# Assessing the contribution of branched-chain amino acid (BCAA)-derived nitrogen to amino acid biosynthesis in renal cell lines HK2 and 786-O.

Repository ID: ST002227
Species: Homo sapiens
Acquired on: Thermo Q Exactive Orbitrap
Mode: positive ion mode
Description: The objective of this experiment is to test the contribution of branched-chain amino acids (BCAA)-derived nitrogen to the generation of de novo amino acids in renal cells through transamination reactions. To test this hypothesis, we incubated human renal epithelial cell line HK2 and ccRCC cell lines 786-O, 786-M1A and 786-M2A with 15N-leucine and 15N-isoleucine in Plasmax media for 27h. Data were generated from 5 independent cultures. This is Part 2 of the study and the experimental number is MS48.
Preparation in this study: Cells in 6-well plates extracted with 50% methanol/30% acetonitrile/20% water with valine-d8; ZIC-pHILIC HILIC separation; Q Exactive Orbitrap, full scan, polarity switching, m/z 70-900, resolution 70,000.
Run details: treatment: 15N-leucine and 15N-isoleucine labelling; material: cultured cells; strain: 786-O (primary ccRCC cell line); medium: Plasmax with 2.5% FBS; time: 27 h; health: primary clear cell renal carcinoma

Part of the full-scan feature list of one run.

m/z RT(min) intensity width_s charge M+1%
332.161 21.30 2.1e5 22 - -
282.203 21.30 2.0e5 22 - -
256.174 21.30 1.2e5 22 - -
293.221 21.30 1.0e5 18 - -
214.179 21.30 8.3e4 32 - -
316.187 21.32 8.8e5 21 1 20
452.393 21.32 2.6e5 14 1 28
220.132 21.32 1.7e5 27 - -
161.096 21.32 1.4e5 36 - -
294.205 21.32 8.8e4 38 - -
137.045 21.32 8.7e4 50 - -
327.205 21.32 8.2e4 14 - -
394.351 21.34 4.5e5 14 1 27
380.336 21.34 2.9e5 14 - -
180.101 21.34 1.9e5 43 - -
130.966 21.34 1.4e5 93 - -
234.185 21.34 9.9e4 38 - -
330.216 21.34 9.6e4 24 - -
144.065 21.34 8.9e4 125 - -
334.001 21.34 8.2e4 28 - -
408.367 21.36 2.5e5 14 - -
336.309 21.36 2.4e5 16 - -
313.190 21.36 1.6e5 19 - -
171.137 21.36 9.0e4 124 - -
132.964 21.36 8.3e4 42 - -
252.159 21.38 9.3e4 49 - -
333.299 21.38 8.1e4 8 - -
123.116 21.38 8.1e4 85 - -
326.208 21.40 2.3e5 16 - -
230.247 21.40 1.7e5 17 - -
154.122 21.40 1.5e5 54 - -
329.024 21.40 1.2e5 10 - -
327.027 21.40 1.2e5 9 - -
226.179 21.40 1.1e5 49 - -
236.164 21.40 9.2e4 27 - -
144.988 21.40 8.7e4 13 - -
350.325 21.43 3.6e5 14 1 22
237.195 21.43 2.8e5 31 - -
100.039 21.43 1.2e5 67 - -
228.195 21.43 1.2e5 36 - -
224.164 21.43 8.6e4 32 - -
338.265 21.45 8.6e5 12 1 16
290.185 21.45 3.6e5 21 1 18
238.179 21.45 1.7e5 32 - -
247.226 21.45 1.6e5 39 - -
208.169 21.45 1.4e5 19 - -
354.239 21.45 9.6e4 13 - -
278.210 21.45 8.5e4 19 - -
364.341 21.47 2.0e5 13 - -
301.140 21.47 1.6e5 19 - -
292.283 21.47 1.2e5 18 - -
248.175 21.47 9.3e4 19 - -
258.278 21.49 2.6e5 13 - -
244.226 21.49 2.4e5 19 - -
306.299 21.49 1.7e5 13 - -
209.164 21.49 1.6e5 29 - -
196.169 21.49 1.2e5 21 - -
366.297 21.49 1.1e5 16 - -
326.991 21.49 1.0e5 74 - -
264.252 21.49 9.4e4 54 - -
235.180 21.49 8.8e4 25 - -
344.315 21.51 2.6e5 13 - -
205.085 21.51 1.9e5 21 - -
150.026 21.51 1.3e5 31 - -
289.273 21.51 1.1e5 18 - -
298.273 21.51 8.9e4 10 - -
121.966 21.53 1.6e5 98 - -
212.105 21.55 1.6e5 27 - -
272.257 21.55 1.3e5 22 - -
315.252 21.55 1.2e5 16 - -
306.245 21.55 1.1e5 32 - -
221.153 21.55 9.8e4 36 - -
210.185 21.55 9.7e4 29 - -
186.185 21.58 8.6e4 47 - -
123.964 21.58 8.4e4 61 - -
200.200 21.60 2.1e5 26 - -
85.051 21.60 1.7e5 97 - -
144.976 21.60 9.7e4 34 - -
228.231 21.62 1.2e5 22 - -
144.987 21.62 8.5e4 29 - -
328.988 21.62 8.1e4 17 - -
247.180 21.64 1.2e5 16 - -
220.169 21.66 9.0e5 19 1 16
202.180 21.66 3.8e5 75 - -
329.024 21.66 8.7e4 13 - -
680.477 21.66 8.5e4 27 - -
139.123 21.71 9.3e4 31 - -
222.184 21.71 8.7e4 25 - -
189.997 21.75 1.5e5 96 - -
250.987 21.79 2.0e5 38 - -
419.314 21.79 1.6e5 38 1 32
447.345 21.79 7.9e4 32 - -
195.185 21.84 9.0e4 22 - -
111.080 21.86 1.1e5 147 - -
181.169 21.90 1.1e5 25 - -
144.976 22.03 1.0e5 31 - -
385.316 22.03 8.6e4 77 - -
372.231 22.05 3.4e5 25 - -
329.024 22.10 7.9e4 92 - -
212.105 22.12 1.5e5 31 - -
152.035 22.14 9.4e4 39 - -
373.234 22.16 1.1e5 20 - -
144.976 22.18 1.1e5 19 - -
98.984 22.20 9.6e5 43 - -
139.050 22.40 1.3e5 142 - -
212.086 22.55 8.3e4 6 - -
144.976 22.61 1.0e5 35 - -
98.984 22.74 7.8e5 13 - -
212.084 22.80 1.1e5 52 - -
144.976 22.80 8.7e4 19 - -
358.215 22.82 1.8e5 28 1 27
212.105 22.87 9.5e4 22 - -
144.976 22.89 1.1e5 35 - -
98.984 22.98 7.3e5 30 - -
315.299 22.98 1.5e5 31 - -
212.105 22.98 1.0e5 10 - -
212.105 23.24 9.2e4 23 - -
144.977 23.41 8.4e4 26 - -
144.976 23.45 9.6e4 54 - -
98.984 23.47 7.6e5 39 - -
144.988 23.56 1.1e5 49 - -
212.105 23.56 9.0e4 16 - -
304.299 23.60 9.9e5 32 1 22
212.085 23.69 9.5e4 98 - -
98.984 24.03 7.5e5 35 - -
144.977 24.03 8.6e4 10 - -
144.976 24.12 1.0e5 30 - -
111.066 24.36 9.3e5 195 - -
144.976 24.53 9.6e4 36 - -
98.984 24.60 6.6e5 6 - -
212.105 24.62 7.9e4 12 - -
144.977 24.70 8.9e4 31 - -
98.984 24.72 6.4e5 12 - -
